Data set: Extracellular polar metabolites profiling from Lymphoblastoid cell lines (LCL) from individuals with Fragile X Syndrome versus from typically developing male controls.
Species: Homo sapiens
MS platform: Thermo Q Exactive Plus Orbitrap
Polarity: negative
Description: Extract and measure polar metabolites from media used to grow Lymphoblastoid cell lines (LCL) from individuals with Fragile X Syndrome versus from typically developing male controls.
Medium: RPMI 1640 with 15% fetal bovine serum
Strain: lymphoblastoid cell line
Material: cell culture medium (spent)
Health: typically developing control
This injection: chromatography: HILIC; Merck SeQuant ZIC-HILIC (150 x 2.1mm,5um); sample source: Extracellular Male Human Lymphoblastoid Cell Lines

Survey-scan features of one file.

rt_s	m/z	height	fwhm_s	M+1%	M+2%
763	177.041	6.0e4	44	-	-
763	143.035	5.9e4	6	-	-
763	115.029	5.6e4	12	-	-
763	147.055	5.4e4	29	-	-
763	190.061	5.4e4	20	-	-
764	166.061	1.1e5	35	-	-
764	159.030	8.7e4	32	-	-
764	132.019	8.0e4	32	-	-
764	148.062	6.8e4	23	-	-
766	122.966	6.2e4	74	-	-
767	126.055	1.5e5	52	-	-
767	143.035	6.9e4	7	-	-
767	176.057	6.2e4	28	-	-
767	104.024	4.6e4	10	-	-
769	98.023	3.8e5	77	-	-
773	95.979	2.5e5	175	-	-
773	82.040	2.2e5	92	-	-
773	94.003	9.7e4	9	-	-
773	341.192	5.9e4	13	13	-
773	301.051	4.8e4	13	-	-
774	96.976	1.6e5	33	-	-
774	96.983	5.1e4	79	-	-
776	172.957	1.4e5	71	-	-
777	80.964	4.4e5	9	-	-
777	391.180	1.1e5	31	-	-
777	154.946	5.2e4	59	-	-
777	173.095	4.8e4	9	-	-
779	107.024	2.6e5	32	-	-
779	177.077	1.9e5	33	-	-
779	293.063	1.5e5	36	5	-
779	158.046	1.4e5	33	-	-
779	228.089	1.4e5	7	-	-
779	152.045	1.2e5	42	-	-
779	117.020	1.1e5	4	-	-
779	138.030	1.0e5	32	-	-
779	174.077	1.0e5	6	-	-
779	225.089	9.9e4	6	6	-
779	120.019	9.8e4	32	-	-
779	169.051	9.4e4	6	-	-
779	155.035	9.2e4	6	-	-
779	139.050	9.1e4	48	-	-
779	160.062	9.0e4	35	-	-
779	107.036	8.7e4	6	-	-
779	140.045	8.6e4	6	-	-
779	203.093	7.9e4	30	-	-
779	237.089	7.8e4	4	-	-
779	199.073	7.8e4	32	-	-
779	226.073	7.3e4	4	-	-
779	151.061	7.3e4	4	-	-
779	149.034	7.3e4	4	-	-
779	241.084	7.1e4	3	-	-
779	229.084	7.0e4	5	-	-
779	217.072	6.6e4	6	-	-
779	185.046	5.3e4	9	-	-
779	182.046	5.1e4	13	-	-
779	220.083	5.1e4	3	-	-
779	118.003	5.0e4	6	-	-
779	232.084	5.0e4	5	-	-
779	115.029	4.9e4	10	-	-
779	98.035	4.8e4	10	-	-
779	144.019	4.6e4	7	-	-
780	173.094	8.2e4	12	-	-
780	271.081	6.8e4	26	-	-
782	181.071	2.2e5	9	-	-
782	96.959	1.4e5	6	-	-
782	129.038	1.2e5	10	-	-
782	231.063	1.1e5	5	-	-
782	146.045	9.6e4	7	-	-
782	131.045	9.5e4	4	-	-
782	230.039	6.3e4	4	-	-
782	307.113	5.3e4	4	-	-
782	195.050	5.2e4	7	-	-
783	258.082	4.5e5	29	8	-
783	143.107	3.3e5	86	-	-
783	175.107	7.8e4	22	-	-
784	91.029	3.7e5	9	-	-
786	154.061	1.6e5	30	-	-
786	695.440	1.5e5	14	38	5
786	565.293	1.4e5	20	-	-
786	619.305	6.7e4	19	-	-
787	347.216	3.9e5	17	14	-
787	174.101	3.0e5	22	-	-
787	584.324	1.2e5	15	20	3
787	273.030	9.8e4	20	15	-
787	213.084	7.7e4	38	-	-
787	236.100	7.2e4	12	-	-
787	543.296	6.4e4	17	-	-
787	489.158	4.9e4	29	-	-
789	173.096	1.4e5	14	-	-
790	370.202	1.4e5	22	14	-
795	178.059	2.0e5	38	-	-
796	91.029	3.5e5	7	-	-
797	158.046	9.5e4	16	-	-
797	156.056	6.2e4	15	-	-
797	158.071	6.1e4	15	-	-
797	199.073	6.1e4	15	-	-
797	164.115	5.4e4	83	-	-
798	253.077	5.2e4	20	-	-
799	186.078	2.4e5	15	-	-
799	212.094	7.9e4	15	-	-
